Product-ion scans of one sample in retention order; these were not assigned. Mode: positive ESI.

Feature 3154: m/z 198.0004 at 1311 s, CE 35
Peak m/z|I(rel)
95.0605|45
111.0002|45
111.0550|45
112.0712|46
146.0613|48
152.1072|65
174.9846|956
198.0005|1000

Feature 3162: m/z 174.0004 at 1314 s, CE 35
Peak m/z|I(rel)
50.2530|137
51.5038|147
61.8927|138
174.0003|1000

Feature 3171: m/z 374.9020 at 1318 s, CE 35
Peak m/z|I(rel)
86.6905|623
91.2372|1000
105.6071|640
155.8824|762
186.2246|695
204.5266|651
276.6985|833

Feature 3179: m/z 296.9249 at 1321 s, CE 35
Peak m/z|I(rel)
74.0673|100
133.9172|113
278.9146|1000
296.9260|277

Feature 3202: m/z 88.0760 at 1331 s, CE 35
Peak m/z|I(rel)
51.9274|12
70.0657|263
81.9556|13
83.0151|17
88.0761|1000

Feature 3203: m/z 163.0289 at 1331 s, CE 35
Peak m/z|I(rel)
73.8962|153
82.0272|154
120.0236|468
122.0025|217
128.9661|166
140.0134|602
143.0399|192
145.0189|487
145.0648|184
163.0280|1000

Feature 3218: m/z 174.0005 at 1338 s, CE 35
Peak m/z|I(rel)
53.4435|172
55.9676|210
62.4879|233
77.6539|208
108.0198|224
174.0007|1000

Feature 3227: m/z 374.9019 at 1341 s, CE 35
Peak m/z|I(rel)
91.2379|482
103.1916|446
155.6670|478
229.9517|462
233.4336|500
338.8812|1000

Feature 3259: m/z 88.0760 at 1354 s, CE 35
Peak m/z|I(rel)
58.9484|12
70.0657|259
88.0760|1000

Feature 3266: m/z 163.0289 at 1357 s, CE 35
Peak m/z|I(rel)
119.0396|331
120.0238|317
122.0029|255
140.0133|782
145.0185|606
163.0291|1000

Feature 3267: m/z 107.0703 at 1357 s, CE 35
Peak m/z|I(rel)
52.7176|1000
62.9378|856
77.6507|889
80.1280|960
85.9473|966
91.0549|972

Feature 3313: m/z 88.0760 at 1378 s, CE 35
Peak m/z|I(rel)
58.0657|9
70.0657|249
84.0846|10
88.0760|1000

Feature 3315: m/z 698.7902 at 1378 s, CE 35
Peak m/z|I(rel)
53.6768|102
56.2036|96
59.5527|115
60.1086|98
91.2371|345
112.5838|122
113.2096|107
125.4481|124
128.9535|1000
159.3825|115
225.7337|133
339.4361|180
541.6882|172
552.8074|160

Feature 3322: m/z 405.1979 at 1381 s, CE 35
Peak m/z|I(rel)
65.9227|29
122.0487|27
261.1201|47
335.1574|602
405.1988|1000

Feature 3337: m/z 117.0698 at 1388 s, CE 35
Peak m/z|I(rel)
58.0657|1000
59.0736|765
94.1206|300
103.0250|293
109.1402|319

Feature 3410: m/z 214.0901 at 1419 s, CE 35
Peak m/z|I(rel)
61.9627|33
64.0391|35
72.0813|64
90.0916|129
125.0067|60
131.0204|42
132.0591|37
170.0645|64
214.0894|1000

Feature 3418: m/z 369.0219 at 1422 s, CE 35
Peak m/z|I(rel)
137.9057|78
154.0772|391
157.9384|55
165.1406|51
170.0725|56
196.9344|92
214.9451|101
255.9712|93
271.0193|65
274.9811|138
316.0091|73
324.3260|220
369.0224|1000

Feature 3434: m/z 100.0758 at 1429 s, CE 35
Peak m/z|I(rel)
70.5215|30
71.3426|30
83.0859|84
100.0760|1000

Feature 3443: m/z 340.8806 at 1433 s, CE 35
Peak m/z|I(rel)
128.9534|1000
234.9176|23

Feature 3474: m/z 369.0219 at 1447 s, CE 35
Peak m/z|I(rel)
96.0049|56
137.9061|75
153.8681|59
154.0772|613
196.9020|72
214.9447|126
232.9552|90
235.0835|56
250.0703|65
255.9709|135
274.9814|96
292.0168|60
324.3260|133
369.0231|1000

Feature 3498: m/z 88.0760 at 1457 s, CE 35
Peak m/z|I(rel)
70.0657|253
88.0761|1000

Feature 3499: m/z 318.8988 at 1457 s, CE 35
Peak m/z|I(rel)
61.3257|61
69.0097|61
74.0946|54
79.8196|64
91.2370|65
91.7460|69
128.9532|1000
261.4964|74

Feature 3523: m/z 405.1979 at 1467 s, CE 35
Peak m/z|I(rel)
128.9543|240
254.9733|242
298.3040|285
335.1593|307
405.2000|1000

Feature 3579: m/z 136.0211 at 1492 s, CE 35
Peak m/z|I(rel)
73.1688|51
80.4703|48
84.7990|46
91.2555|51
125.5815|52
136.0214|1000

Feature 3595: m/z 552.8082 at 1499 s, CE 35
Peak m/z|I(rel)
128.9533|1000
375.3388|36
464.0846|30
473.2594|29
528.0684|33

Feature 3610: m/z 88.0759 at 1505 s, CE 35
Peak m/z|I(rel)
70.0656|252
88.0760|1000

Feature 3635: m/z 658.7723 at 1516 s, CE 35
Peak m/z|I(rel)
71.4939|59
73.3113|51
91.2344|174
100.6120|70
103.8940|60
128.9533|1000
216.4667|70
241.4945|71

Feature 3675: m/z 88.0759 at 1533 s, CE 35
Peak m/z|I(rel)
70.0657|263
88.0760|1000

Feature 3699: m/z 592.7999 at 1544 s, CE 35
Peak m/z|I(rel)
128.9534|1000
340.8828|55
382.2920|45
446.8453|156

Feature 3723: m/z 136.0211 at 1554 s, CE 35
Peak m/z|I(rel)
64.0356|39
107.0508|41
136.0212|1000

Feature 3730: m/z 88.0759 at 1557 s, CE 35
Peak m/z|I(rel)
50.0293|12
70.0657|241
88.0760|1000

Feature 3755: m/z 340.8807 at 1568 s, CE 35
Peak m/z|I(rel)
128.9534|1000
234.9175|31

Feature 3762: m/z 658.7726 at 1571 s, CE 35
Peak m/z|I(rel)
52.5013|57
53.3559|53
66.0248|50
70.0647|55
91.2359|115
93.6631|58
94.2941|61
128.9535|1000

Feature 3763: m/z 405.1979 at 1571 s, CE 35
Peak m/z|I(rel)
86.8976|212
297.7603|305
335.1570|675
405.1987|1000

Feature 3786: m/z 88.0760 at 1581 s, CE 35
Peak m/z|I(rel)
56.8954|13
70.0657|252
88.0760|1000

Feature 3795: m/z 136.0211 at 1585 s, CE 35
Peak m/z|I(rel)
60.3739|40
88.1381|52
88.3615|43
93.7603|43
98.1891|49
136.0213|1000

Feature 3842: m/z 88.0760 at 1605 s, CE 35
Peak m/z|I(rel)
51.0162|15
70.0657|235
88.0761|1000

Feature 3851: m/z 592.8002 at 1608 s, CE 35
Peak m/z|I(rel)
83.9777|39
128.9533|1000
264.3119|54
296.1497|60
340.8808|62
446.8465|185
547.2359|48
563.8423|50

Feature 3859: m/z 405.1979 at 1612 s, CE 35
Peak m/z|I(rel)
52.8606|187
53.7757|166
56.5438|207
74.5598|212
80.2733|260
91.2347|256
92.6955|250
335.1575|629
405.1986|1000

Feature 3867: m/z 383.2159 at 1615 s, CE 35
Peak m/z|I(rel)
128.9534|121
187.1915|69
193.1330|1000
313.1755|118
334.2722|67

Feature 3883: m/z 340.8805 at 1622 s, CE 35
Peak m/z|I(rel)
128.9534|1000
234.9173|30

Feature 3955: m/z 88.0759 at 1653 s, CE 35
Peak m/z|I(rel)
70.0657|252
88.0761|1000

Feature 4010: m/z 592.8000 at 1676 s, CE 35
Peak m/z|I(rel)
70.9381|38
85.0487|41
128.9534|1000
141.9739|51
193.1024|44
340.8795|69
446.8441|207

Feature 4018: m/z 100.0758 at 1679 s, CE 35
Peak m/z|I(rel)
53.9004|28
55.0550|33
83.0857|98
100.0758|1000

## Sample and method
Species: Mus musculus
Mass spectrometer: Thermo Q Exactive Orbitrap
Method: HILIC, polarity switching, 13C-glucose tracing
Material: placenta
Genotype: Akita (diabetic dam)
Run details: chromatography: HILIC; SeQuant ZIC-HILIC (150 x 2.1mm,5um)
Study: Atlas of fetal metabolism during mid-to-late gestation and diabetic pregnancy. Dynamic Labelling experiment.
